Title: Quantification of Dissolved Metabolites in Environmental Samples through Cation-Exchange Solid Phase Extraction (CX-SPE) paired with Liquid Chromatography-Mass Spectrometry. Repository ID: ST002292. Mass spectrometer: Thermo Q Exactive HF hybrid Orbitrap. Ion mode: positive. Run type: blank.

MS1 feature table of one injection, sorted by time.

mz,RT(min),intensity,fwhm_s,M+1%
550.709,1.20,2.0e4,19,-
61.062,1.20,1.9e4,32,-
407.050,1.21,2.7e4,91,-
217.107,1.21,2.3e4,33,-
258.243,1.21,1.6e4,25,-
127.062,1.21,1.4e4,9,-
503.124,1.23,5.6e4,80,35
121.076,1.23,2.2e4,8,-
124.039,1.23,2.2e4,32,-
210.185,1.23,1.9e4,35,-
245.095,1.23,1.7e4,9,-
156.081,1.23,1.7e4,8,-
416.373,1.23,1.6e4,8,-
236.081,1.24,3.0e4,94,-
406.056,1.24,1.9e4,22,-
165.139,1.24,1.9e4,28,-
273.147,1.24,1.7e4,6,-
283.165,1.24,1.6e4,6,-
256.264,1.24,1.4e4,9,-
131.163,1.26,2.8e4,84,-
366.211,1.26,2.7e4,37,-
399.972,1.26,2.7e4,84,-
288.144,1.26,1.8e4,10,-
329.171,1.26,1.7e4,5,-
384.978,1.26,1.7e4,4,-
119.086,1.26,1.4e4,6,-
297.192,1.26,1.4e4,5,-
175.098,1.27,2.5e4,20,-
141.066,1.27,2.1e4,7,-
382.201,1.27,2.0e4,65,-
180.113,1.27,1.9e4,30,-
105.074,1.27,1.7e4,6,-
277.155,1.27,1.5e4,7,-
229.118,1.29,3.4e4,82,-
445.666,1.29,2.0e4,12,-
289.176,1.29,1.7e4,7,-
251.223,1.29,1.6e4,6,-
234.185,1.29,1.6e4,14,-
656.253,1.31,4.9e4,94,-
277.199,1.31,4.5e4,86,-
126.077,1.31,3.3e4,18,-
318.300,1.31,3.1e4,30,-
251.055,1.31,2.4e4,27,-
110.080,1.31,2.3e4,34,-
150.128,1.31,1.8e4,28,-
198.112,1.31,1.8e4,14,-
158.081,1.31,1.6e4,18,-
251.985,1.31,1.6e4,11,-
458.025,1.32,3.8e4,43,-
112.062,1.32,3.8e4,16,-
144.081,1.32,3.1e4,28,-
120.056,1.32,3.1e4,14,-
106.065,1.32,3.0e4,7,-
372.961,1.32,2.6e4,74,-
179.118,1.32,2.3e4,66,-
154.086,1.32,2.2e4,12,-
108.045,1.32,1.9e4,14,-
313.143,1.32,1.8e4,14,-
218.211,1.32,1.7e4,7,-
449.265,1.32,1.3e4,4,-
122.060,1.34,2.8e4,23,-
181.097,1.34,2.6e4,70,-
226.108,1.34,2.5e4,32,-
244.264,1.34,2.4e4,69,-
216.124,1.34,1.8e4,6,-
145.985,1.34,1.6e4,9,-
100.051,1.34,1.5e4,5,-
255.207,1.34,1.5e4,7,-
452.321,1.34,1.4e4,5,-
156.102,1.35,1.8e4,11,-
280.170,1.35,1.6e4,9,-
663.454,1.37,6.9e4,8,44
536.165,1.37,4.6e4,12,-
163.123,1.37,1.7e4,8,-
130.065,1.37,1.5e4,12,-
702.214,1.38,4.2e4,5,-
480.157,1.38,2.5e4,6,-
308.197,1.38,1.6e4,7,-
554.176,1.40,5.7e4,6,53
628.195,1.40,5.2e4,8,63
776.232,1.40,3.5e4,5,-
223.063,1.40,3.4e4,8,-
297.083,1.40,2.4e4,8,-
371.102,1.40,2.2e4,5,-
354.336,1.40,1.7e4,6,-
252.025,1.40,1.6e4,10,-
145.076,1.42,3.3e4,89,-
261.149,1.42,2.9e4,14,-
389.112,1.42,2.7e4,8,-
463.131,1.42,2.4e4,4,-
537.166,1.42,2.2e4,8,-
194.129,1.42,1.7e4,16,-
314.018,1.42,1.6e4,7,-
96.058,1.43,2.3e4,21,-
215.103,1.43,2.2e4,37,-
236.164,1.45,5.4e4,7,-
308.128,1.45,3.9e4,6,-
305.186,1.45,3.0e4,5,-
227.183,1.48,1.9e4,20,-
233.117,1.49,6.9e4,7,-
283.165,1.49,6.3e4,7,-
141.029,1.49,4.1e4,7,-
292.100,1.49,4.0e4,5,-
341.186,1.49,3.5e4,7,-
331.201,1.49,3.3e4,87,-
313.143,1.49,2.8e4,8,-
512.504,1.49,2.7e4,8,-
678.996,1.49,2.1e4,17,-
302.223,1.49,2.0e4,8,-
300.217,1.51,4.9e4,7,-
239.106,1.51,3.2e4,4,-
391.190,1.51,2.5e4,57,-
208.170,1.51,2.4e4,71,-
416.021,1.51,2.2e4,8,-
227.369,1.51,2.0e4,6,-
339.621,1.53,6.3e4,30,-
255.159,1.53,4.5e4,8,-
281.117,1.53,3.8e4,11,-
314.084,1.53,3.4e4,7,-
91.042,1.53,2.2e4,38,-
300.159,1.54,6.5e4,8,-
219.101,1.54,5.0e4,6,-
277.084,1.54,3.0e4,6,-
312.159,1.54,2.8e4,9,-
326.175,1.54,2.7e4,6,-
84.045,1.54,2.1e4,8,-
358.163,1.54,2.0e4,18,-
127.050,1.54,1.5e4,9,-
608.103,1.56,5.4e4,6,-
272.186,1.56,3.8e4,9,-
126.077,1.56,3.2e4,52,-
244.154,1.56,2.0e4,5,-
416.174,1.57,2.9e4,6,-
316.190,1.57,2.0e4,11,-
666.155,1.57,1.9e4,4,-
226.108,1.57,1.7e4,4,-
239.111,1.59,6.0e4,10,-
259.148,1.59,4.1e4,12,-
208.154,1.59,4.1e4,14,-
258.206,1.59,2.8e4,7,-
93.034,1.59,2.5e4,96,-
82.066,1.59,2.1e4,6,-
410.183,1.59,2.1e4,7,-
235.154,1.60,3.3e4,10,-
269.117,1.60,3.2e4,11,-
296.186,1.60,3.0e4,8,-
506.040,1.60,2.7e4,79,-
298.144,1.60,2.7e4,16,-
217.122,1.60,2.6e4,8,-
474.144,1.60,2.4e4,10,-
217.089,1.60,2.2e4,6,-
179.118,1.60,1.8e4,5,-
191.164,1.62,6.7e4,10,-
314.175,1.62,3.3e4,7,-
105.070,1.62,3.3e4,39,-
195.138,1.62,3.2e4,19,-
157.122,1.62,2.3e4,6,-
143.118,1.62,2.2e4,7,-
239.164,1.62,2.1e4,10,-
277.155,1.62,2.1e4,14,-
228.136,1.63,6.7e4,6,-
172.170,1.63,4.8e4,12,-
105.034,1.63,3.7e4,19,-
202.144,1.63,3.4e4,7,-
113.060,1.63,2.7e4,22,-
152.118,1.63,2.7e4,15,-
283.147,1.63,2.5e4,4,-
278.139,1.63,2.0e4,6,-
246.149,1.63,1.9e4,5,-
192.138,1.65,7.0e4,16,-
225.148,1.65,3.8e4,10,-
246.170,1.65,3.8e4,16,-
284.186,1.65,3.7e4,9,-
251.107,1.65,3.7e4,6,-
188.128,1.65,3.4e4,9,-
79.042,1.65,3.0e4,123,-
273.147,1.65,2.6e4,16,-
197.154,1.65,2.5e4,8,-
266.175,1.65,2.4e4,6,-
193.122,1.65,2.4e4,10,-
215.107,1.65,2.1e4,6,-
225.094,1.66,5.3e4,10,-
239.128,1.66,5.2e4,12,-
297.162,1.66,4.9e4,22,-
171.102,1.66,3.8e4,8,-
109.065,1.66,3.7e4,10,-
177.148,1.66,3.5e4,6,-
150.128,1.66,3.2e4,21,-
179.035,1.66,3.1e4,6,-
274.201,1.66,2.9e4,10,-
258.170,1.66,2.5e4,7,-
224.100,1.66,2.2e4,18,-
294.133,1.66,2.1e4,9,-
234.134,1.68,6.3e4,9,-
173.081,1.68,5.9e4,10,-
181.122,1.68,5.8e4,12,-
318.170,1.68,5.8e4,51,-
252.217,1.68,5.4e4,6,-
226.144,1.68,4.4e4,7,-
111.081,1.68,4.3e4,23,-
183.138,1.68,4.2e4,11,-
95.050,1.68,4.1e4,41,-
211.133,1.68,3.9e4,16,-
123.117,1.68,3.7e4,27,-
276.159,1.68,3.1e4,12,-
111.044,1.68,2.9e4,10,-
302.175,1.68,2.7e4,10,-
220.169,1.68,2.5e4,70,-
286.201,1.68,2.5e4,13,-
306.170,1.68,2.4e4,5,-
200.128,1.68,2.4e4,10,-
391.190,1.68,2.2e4,6,-
245.117,1.68,2.1e4,7,-
211.169,1.68,2.1e4,14,-
205.122,1.70,6.9e4,10,-
169.086,1.70,5.2e4,10,-
115.076,1.70,4.0e4,26,-
240.196,1.70,3.8e4,10,-
227.128,1.70,3.3e4,7,-
219.138,1.70,3.1e4,11,-
294.206,1.70,2.5e4,7,-
332.186,1.70,2.5e4,9,-
145.122,1.72,5.2e4,5,-
80.948,1.72,4.5e4,109,-
148.097,1.72,4.1e4,6,-
203.107,1.72,3.5e4,14,-
279.159,1.72,3.0e4,102,-
358.163,1.72,1.9e4,9,-
197.100,1.73,6.8e4,9,-
95.086,1.73,6.7e4,47,-
342.080,1.73,5.9e4,10,-
288.228,1.73,5.6e4,6,-
209.154,1.73,5.4e4,27,-
232.170,1.73,4.3e4,14,-
211.097,1.73,3.8e4,8,-
227.164,1.73,3.3e4,12,-
288.159,1.73,3.2e4,9,-
248.165,1.73,2.9e4,11,-
678.996,1.73,2.7e4,6,-
345.181,1.73,2.7e4,119,-
123.081,1.75,7.1e4,43,-
89.071,1.75,7.0e4,14,-
213.160,1.75,5.0e4,13,-
151.112,1.75,4.7e4,21,-
169.122,1.75,4.5e4,16,-
234.149,1.75,4.3e4,14,-
250.144,1.75,3.3e4,24,-
177.091,1.75,3.2e4,12,-
119.086,1.75,3.2e4,41,-
93.070,1.75,2.8e4,17,-
260.128,1.75,2.7e4,18,-
337.208,1.75,2.7e4,4,-
467.147,1.75,2.7e4,5,-
280.191,1.75,2.3e4,10,-
175.112,1.75,2.2e4,7,-
155.107,1.76,6.0e4,16,-
166.144,1.76,5.9e4,6,-
189.091,1.76,5.0e4,14,-
145.134,1.76,4.2e4,15,-
169.134,1.76,4.1e4,6,-
102.055,1.76,4.1e4,12,-
172.146,1.76,4.0e4,6,-
136.112,1.76,3.7e4,14,-
137.096,1.76,3.2e4,17,-
248.128,1.76,3.1e4,16,-
165.091,1.76,3.0e4,21,-
274.144,1.76,3.0e4,10,-
227.363,1.76,2.6e4,8,-
218.139,1.76,2.5e4,6,-
250.180,1.76,2.3e4,9,-
289.248,1.78,3.9e4,18,-
208.170,1.78,3.0e4,34,-
232.133,1.78,3.0e4,15,-
163.112,1.79,6.3e4,10,-
131.107,1.79,5.5e4,7,-
383.444,1.79,3.7e4,33,-
218.154,1.79,2.4e4,12,-
244.133,1.81,6.9e4,21,-
204.138,1.81,6.3e4,14,-
121.101,1.81,4.8e4,27,-
238.180,1.81,4.5e4,16,-
204.102,1.81,4.4e4,19,-
177.128,1.81,3.7e4,11,-
484.058,1.81,3.3e4,14,-
141.091,1.81,2.9e4,30,-
159.149,1.81,2.9e4,6,-
339.264,1.81,2.7e4,26,-
300.169,1.81,2.1e4,5,-
209.100,1.82,4.6e4,11,-
252.207,1.82,4.1e4,8,-
137.107,1.82,3.9e4,43,-
225.196,1.82,3.4e4,20,-
161.096,1.82,3.2e4,48,-
221.074,1.82,3.1e4,8,-
168.065,1.82,2.9e4,4,-
287.162,1.82,2.6e4,6,-
134.071,1.82,2.5e4,11,-
100.087,1.82,2.2e4,6,-
590.064,1.82,2.2e4,10,-
207.149,1.84,5.9e4,11,-
152.071,1.84,4.5e4,10,-
214.180,1.84,4.2e4,14,-
202.123,1.84,3.5e4,21,-
218.117,1.84,3.4e4,26,-
252.159,1.84,2.9e4,15,-
230.186,1.84,2.5e4,4,-
140.118,1.84,2.4e4,8,-
103.095,1.84,2.3e4,8,-
216.159,1.86,6.7e4,9,-
286.157,1.86,5.6e4,11,-
230.118,1.86,4.5e4,23,-
234.112,1.86,3.3e4,13,-
236.128,1.86,3.2e4,23,-
315.300,1.86,2.8e4,13,-
613.245,1.86,2.6e4,15,-
149.014,1.86,2.4e4,9,-
190.123,1.87,7.0e4,19,-
206.118,1.87,6.7e4,15,-
220.133,1.87,5.3e4,34,-
131.118,1.87,4.6e4,14,-
134.097,1.87,4.0e4,24,-
302.138,1.87,3.2e4,44,-
371.229,1.87,3.1e4,24,-
170.154,1.87,2.9e4,12,-
227.358,1.87,2.2e4,10,-
182.139,1.89,6.8e4,6,-
187.080,1.89,6.4e4,5,-
314.181,1.89,5.7e4,11,-
302.196,1.89,5.4e4,7,-
324.077,1.89,4.7e4,33,-
156.081,1.89,4.5e4,13,-
154.098,1.89,4.4e4,9,-
196.133,1.89,4.1e4,25,-
229.032,1.89,3.7e4,8,-
240.182,1.89,3.5e4,5,-
112.062,1.89,3.1e4,11,-
224.165,1.89,3.0e4,11,-
167.118,1.89,2.7e4,17,-
84.081,1.89,2.4e4,11,-
106.066,1.89,2.3e4,11,-
294.033,1.89,2.0e4,6,-
175.075,1.91,4.1e4,19,-
216.102,1.91,3.5e4,16,-
135.097,1.91,2.5e4,7,-
114.066,1.91,2.1e4,15,-
346.270,1.92,3.7e4,4,-
212.900,1.92,2.0e4,10,-
134.090,1.94,5.9e4,11,-
157.134,1.94,4.7e4,10,-
348.134,1.95,3.4e4,5,-
121.065,1.95,3.2e4,6,-
124.112,1.97,5.9e4,14,-
200.164,1.97,5.8e4,21,-
121.029,1.97,4.7e4,12,-
93.034,1.97,2.5e4,17,-
136.971,1.97,2.0e4,7,-
120.081,1.98,5.8e4,13,-
210.149,1.98,4.6e4,23,-
228.159,1.98,2.9e4,7,-
590.064,1.98,2.1e4,10,-
492.324,2.00,5.5e4,386,-
192.102,2.00,5.4e4,14,-
107.086,2.00,4.8e4,33,-
667.162,2.00,4.6e4,7,-
179.128,2.00,4.2e4,7,-
169.134,2.00,4.0e4,10,-
179.118,2.00,4.0e4,39,-
161.107,2.00,3.9e4,7,-
316.064,2.00,3.4e4,5,-
238.144,2.00,3.3e4,27,-
316.175,2.00,3.1e4,24,-
220.097,2.00,3.1e4,15,-
678.996,2.00,2.8e4,8,-
358.234,2.00,2.7e4,7,-
154.050,2.00,2.5e4,9,-
298.186,2.00,2.4e4,4,-
93.070,2.00,2.2e4,9,-
237.123,2.00,2.1e4,7,-
663.453,2.00,1.9e4,9,-
262.144,2.01,7.0e4,35,-
226.090,2.01,5.7e4,8,-
222.113,2.01,3.9e4,37,-
381.238,2.01,3.6e4,13,-
85.065,2.01,3.1e4,7,-
284.978,2.01,2.9e4,4,-
399.972,2.01,2.8e4,14,-
416.021,2.01,2.8e4,10,-
678.069,2.01,2.7e4,4,-
446.259,2.01,2.6e4,5,-
155.087,2.01,2.3e4,12,-
308.197,2.01,2.3e4,12,-
536.165,2.01,2.2e4,8,-
202.144,2.03,4.7e4,7,-
208.079,2.03,3.0e4,7,-
343.295,2.05,6.2e4,37,-
141.139,2.05,3.4e4,20,-
113.060,2.05,3.2e4,20,-
160.133,2.05,2.8e4,10,-
110.097,2.05,2.1e4,7,-
453.344,2.06,5.5e4,15,-
